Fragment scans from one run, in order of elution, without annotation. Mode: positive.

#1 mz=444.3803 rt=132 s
{444.382, 100.0} | {59.062, 38.4} | {427.374, 17.7} | {427.343, 12.1} | {378.270, 12.1} | {409.364, 11.8} | {185.118, 10.7} | {409.324, 9.8} | {426.302, 9.2} | {377.310, 9.2} | {408.206, 9.1} | {334.178, 8.0} | {295.188, 7.9} | {343.133, 7.6} | {403.318, 7.5} | {402.265, 6.3} | {391.363, 6.2} | {391.277, 6.1} | {325.325, 6.0} | {395.314, 6.0} | {427.303, 5.6} | {386.293, 5.3}

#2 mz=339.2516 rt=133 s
{339.249, 100.0} | {279.225, 3.9} | {321.279, 2.5} | {59.062, 2.0} | {298.192, 1.1} | {279.031, 1.1} | {127.085, 0.9} | {307.226, 0.9} | {158.995, 0.8} | {123.077, 0.7} | {322.207, 0.6} | {95.084, 0.6} | {114.962, 0.5} | {256.167, 0.5}

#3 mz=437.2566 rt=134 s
{295.195, 100.0} | {377.199, 36.4} | {336.222, 12.9} | {355.215, 12.4} | {396.276, 4.0} | {59.064, 2.9} | {377.130, 2.4} | {355.258, 2.4}

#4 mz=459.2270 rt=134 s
{377.269, 100.0} | {279.216, 94.1} | {399.317, 78.1} | {339.243, 34.1} | {339.276, 25.3} | {401.263, 12.3} | {297.204, 9.6} | {400.266, 6.2} | {399.250, 5.6} | {298.203, 5.4} | {301.211, 5.2} | {296.212, 4.9} | {80.949, 4.8} | {291.216, 4.8} | {321.234, 4.7} | {104.990, 4.2} | {59.064, 3.8} | {418.242, 3.7} | {441.209, 3.4} | {417.297, 2.9} | {357.273, 2.9} | {392.321, 2.8}

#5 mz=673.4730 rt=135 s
{343.194, 100.0} | {553.441, 54.2} | {613.478, 31.2} | {417.236, 25.2} | {296.197, 24.4} | {614.349, 24.3} | {490.358, 21.6} | {295.192, 20.1} | {552.438, 18.0} | {297.199, 13.0} | {656.507, 12.5} | {489.352, 6.5} | {382.323, 6.2} | {551.438, 4.9} | {552.460, 4.0} | {613.301, 3.9} | {613.330, 3.4} | {612.491, 3.2} | {613.363, 2.9} | {356.215, 2.3} | {357.213, 2.2} | {400.322, 2.2}

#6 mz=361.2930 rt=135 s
{361.292, 100.0} | {301.212, 62.4} | {301.140, 4.0} | {326.281, 3.4} | {287.256, 3.1} | {164.079, 2.1} | {252.235, 2.0} | {344.291, 2.0} | {269.303, 1.4}

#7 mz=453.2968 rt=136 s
{319.195, 100.0} | {327.257, 42.4} | {435.311, 37.5} | {281.301, 36.6} | {393.236, 35.1} | {311.174, 26.8} | {310.171, 19.4} | {299.317, 18.0} | {295.189, 16.3} | {393.134, 15.0} | {395.225, 13.7} | {436.355, 11.3} | {393.158, 10.9} | {240.159, 10.6} | {352.312, 9.6} | {435.287, 8.9} | {393.263, 8.5} | {407.308, 8.0} | {311.248, 8.0} | {352.199, 8.0} | {89.061, 7.0} | {417.360, 7.0}

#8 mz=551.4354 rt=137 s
{551.427, 100.0} | {295.195, 85.0} | {469.292, 4.1}

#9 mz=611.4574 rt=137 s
{295.195, 100.0} | {551.435, 89.5} | {611.454, 28.1} | {355.217, 5.5}

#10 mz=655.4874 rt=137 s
{655.487, 100.0} | {301.210, 99.6} | {377.268, 67.5} | {595.509, 42.4} | {535.460, 41.9} | {399.253, 12.1} | {279.214, 11.7} | {301.142, 11.1} | {596.337, 4.0} | {377.321, 3.9} | {339.262, 3.8} | {596.364, 3.1} | {514.354, 2.7} | {595.401, 2.7} | {301.297, 2.3} | {553.455, 2.2} | {377.214, 2.2} | {613.507, 2.1} | {325.209, 2.1} | {295.182, 2.1} | {399.209, 2.1}

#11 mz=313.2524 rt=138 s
{149.024, 100.0} | {295.195, 76.4} | {313.256, 72.2} | {91.055, 67.0} | {205.087, 30.6} | {295.245, 7.5} | {296.209, 5.4} | {159.115, 4.4} | {131.088, 4.1} | {239.070, 4.1} | {145.101, 4.0} | {199.152, 3.5} | {239.178, 3.3} | {213.170, 3.1} | {59.062, 3.0} | {215.181, 3.0} | {155.088, 2.7} | {171.117, 2.6} | {183.110, 2.5} | {187.147, 2.5} | {173.130, 2.4} | {281.254, 2.4}

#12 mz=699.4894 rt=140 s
{699.485, 100.0} | {369.211, 29.1} | {443.248, 13.1} | {639.464, 2.6} | {579.541, 2.1} | {639.441, 1.9} | {601.526, 1.3} | {353.205, 1.1} | {421.220, 0.9} | {682.445, 0.7} | {639.164, 0.7} | {443.210, 0.6}

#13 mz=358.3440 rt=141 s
{341.094, 100.0} | {59.063, 33.2} | {256.966, 15.4} | {340.361, 11.3} | {323.296, 10.0} | {341.312, 8.0} | {341.265, 5.0} | {313.143, 4.3} | {341.170, 3.3} | {229.039, 2.9} | {165.066, 2.9} | {309.241, 2.4} | {228.087, 2.3} | {340.302, 2.3} | {177.127, 2.2} | {149.132, 2.0}

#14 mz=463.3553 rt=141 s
{463.358, 100.0} | {59.062, 26.3} | {403.213, 15.0} | {88.113, 6.5} | {301.142, 4.0} | {445.318, 1.5} | {428.300, 1.4} | {376.263, 1.3} | {403.316, 1.2} | {342.014, 1.1} | {446.135, 1.0} | {345.220, 1.0} | {446.313, 0.7} | {430.099, 0.7} | {345.205, 0.7} | {286.242, 0.6}

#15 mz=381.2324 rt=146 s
{321.211, 100.0} | {381.235, 11.4} | {363.300, 2.7} | {289.252, 2.2}

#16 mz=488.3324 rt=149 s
{488.330, 100.0} | {445.292, 58.7} | {427.280, 47.0} | {341.300, 7.3} | {365.323, 4.1} | {161.019, 3.6} | {453.357, 3.4} | {471.359, 2.5} | {179.027, 2.1} | {470.329, 2.1} | {307.224, 2.1} | {470.341, 1.8} | {425.923, 1.7} | {295.199, 1.6} | {429.253, 1.4} | {403.283, 1.2} | {471.398, 1.2}

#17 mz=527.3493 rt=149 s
{527.348, 100.0} | {466.241, 13.6} | {466.286, 1.5} | {465.246, 1.3} | {243.079, 1.3} | {311.291, 1.1} | {467.204, 1.1} | {261.092, 1.1} | {327.207, 0.9} | {484.252, 0.8} | {465.220, 0.8} | {341.327, 0.7} | {342.306, 0.6} | {59.062, 0.6} | {525.678, 0.6} | {167.979, 0.6} | {510.405, 0.6} | {467.289, 0.6} | {482.325, 0.5} | {267.116, 0.5}

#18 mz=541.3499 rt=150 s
{541.348, 100.0} | {524.423, 13.8} | {483.323, 3.9} | {315.262, 2.6} | {497.357, 2.5} | {328.197, 2.1} | {523.420, 1.9} | {133.086, 1.5} | {482.330, 1.3} | {481.212, 1.2} | {341.309, 1.1} | {211.040, 0.9} | {327.204, 0.9} | {227.054, 0.9} | {59.063, 0.7} | {177.110, 0.7} | {57.072, 0.6} | {341.288, 0.6} | {178.114, 0.6} | {330.305, 0.6} | {523.460, 0.5}

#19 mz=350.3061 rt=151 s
{350.303, 100.0} | {315.280, 39.0} | {333.293, 26.8} | {241.244, 5.8} | {240.244, 3.1} | {314.281, 3.1} | {313.275, 2.8} | {239.239, 2.4} | {259.252, 1.9} | {332.951, 1.9} | {151.097, 1.5} | {249.183, 1.3} | {85.102, 1.3} | {71.088, 1.3} | {83.082, 1.2} | {95.083, 1.2} | {57.072, 1.1} | {235.168, 1.0} | {335.240, 1.0} | {332.290, 1.0} | {96.090, 0.9}

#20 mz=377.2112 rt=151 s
{336.186, 100.0} | {336.291, 14.9} | {334.173, 9.6} | {256.963, 7.8} | {217.049, 4.3} | {261.040, 4.2} | {99.091, 2.7}

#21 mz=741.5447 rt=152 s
{741.546, 100.0} | {411.312, 8.2} | {681.404, 2.3} | {681.435, 2.3} | {724.590, 2.2} | {679.476, 1.9} | {437.326, 1.7} | {626.533, 1.6} | {681.286, 1.5} | {659.293, 1.5} | {595.441, 1.5} | {679.504, 1.5} | {299.191, 1.3} | {724.619, 1.2} | {411.242, 1.1} | {392.249, 1.1} | {691.524, 0.9} | {682.377, 0.8} | {411.272, 0.7} | {411.202, 0.7} | {340.293, 0.7} | {537.321, 0.6}

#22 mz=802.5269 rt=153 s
{520.274, 100.0} | {459.216, 52.8} | {741.478, 34.4} | {784.490, 29.9} | {283.262, 29.4} | {741.449, 21.2} | {643.468, 16.2} | {742.460, 16.1} | {785.579, 15.2} | {766.441, 14.8} | {625.450, 14.0} | {439.244, 12.4} | {784.456, 11.5} | {520.245, 10.7} | {784.534, 10.6} | {184.071, 10.5} | {766.487, 9.1} | {421.226, 8.1} | {743.397, 8.1} | {661.491, 7.6} | {766.455, 6.8} | {364.273, 6.6}

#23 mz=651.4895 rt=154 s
{651.488, 100.0} | {295.194, 15.3} | {321.210, 11.3} | {369.230, 2.4} | {591.467, 1.3} | {633.466, 1.3} | {184.071, 1.2} | {369.218, 0.8} | {353.263, 0.5} | {339.226, 0.5}

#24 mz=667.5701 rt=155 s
{337.292, 100.0} | {667.571, 32.3} | {552.515, 6.3} | {552.495, 5.1} | {658.960, 2.8} | {658.989, 2.2} | {177.109, 2.2} | {649.504, 2.1}

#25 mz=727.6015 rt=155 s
{727.602, 100.0} | {59.062, 8.4} | {710.497, 7.9} | {667.543, 7.2} | {709.436, 5.6} | {667.503, 4.7} | {445.270, 2.4} | {668.553, 2.0} | {667.444, 2.0} | {562.360, 1.4} | {449.393, 1.2} | {397.273, 1.1} | {607.467, 0.7}

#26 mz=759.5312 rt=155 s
{759.531, 100.0} | {429.253, 90.0} | {699.507, 31.1} | {295.193, 28.0} | {625.470, 9.4} | {369.230, 9.1} | {607.464, 8.3} | {387.243, 4.6} | {667.479, 2.2} | {429.193, 1.8}

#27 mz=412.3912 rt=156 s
{412.387, 100.0} | {59.062, 31.8} | {353.266, 25.6} | {310.318, 11.9} | {371.241, 7.6} | {395.300, 7.5} | {377.304, 6.8} | {376.314, 6.8} | {395.357, 5.7} | {363.300, 4.8} | {377.345, 4.1} | {352.351, 3.9} | {395.098, 3.9} | {324.328, 3.5} | {256.266, 3.4} | {123.115, 2.3} | {395.413, 2.2} | {376.327, 2.2} | {371.216, 1.9} | {88.115, 1.8} | {394.317, 1.7} | {354.274, 1.6}

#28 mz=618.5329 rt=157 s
{383.335, 100.0} | {418.369, 32.0} | {401.350, 25.0} | {365.321, 21.6} | {618.526, 16.4} | {384.337, 13.2} | {477.357, 9.3} | {455.348, 7.4} | {337.290, 6.5} | {419.374, 6.4} | {355.347, 5.7} | {271.200, 5.1} | {327.297, 4.8} | {366.321, 4.8} | {187.146, 4.8} | {583.353, 4.7} | {411.314, 4.2} | {400.371, 4.2} | {583.402, 3.6} | {402.354, 3.6} | {163.155, 3.0} | {203.180, 3.0}

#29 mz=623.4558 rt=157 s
{623.452, 100.0} | {614.942, 11.5} | {133.087, 4.7} | {482.366, 4.7} | {615.445, 4.6} | {177.112, 4.0} | {605.419, 3.8} | {482.347, 3.5} | {89.061, 2.5} | {345.162, 2.1} | {541.366, 1.7} | {342.319, 1.6} | {527.236, 1.6} | {327.068, 1.6} | {621.441, 1.5} | {606.333, 1.5} | {243.154, 1.3} | {265.163, 1.3} | {131.067, 1.3} | {605.455, 1.3} | {221.142, 1.2} | {301.140, 1.2}

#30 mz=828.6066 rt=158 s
{828.605, 100.0} | {309.279, 16.8} | {811.582, 8.0} | {810.517, 2.9} | {184.073, 1.4} | {353.304, 0.9} | {498.277, 0.9} | {441.366, 0.9} | {133.086, 0.7} | {768.432, 0.7} | {669.462, 0.6} | {177.109, 0.5}

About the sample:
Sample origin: Mus musculus
Method: QTOF positive mode
Treatment: adipocyte conditioned medium, palmitate + oleate
Genotype: RAGE knockout
Material: macrophages
Data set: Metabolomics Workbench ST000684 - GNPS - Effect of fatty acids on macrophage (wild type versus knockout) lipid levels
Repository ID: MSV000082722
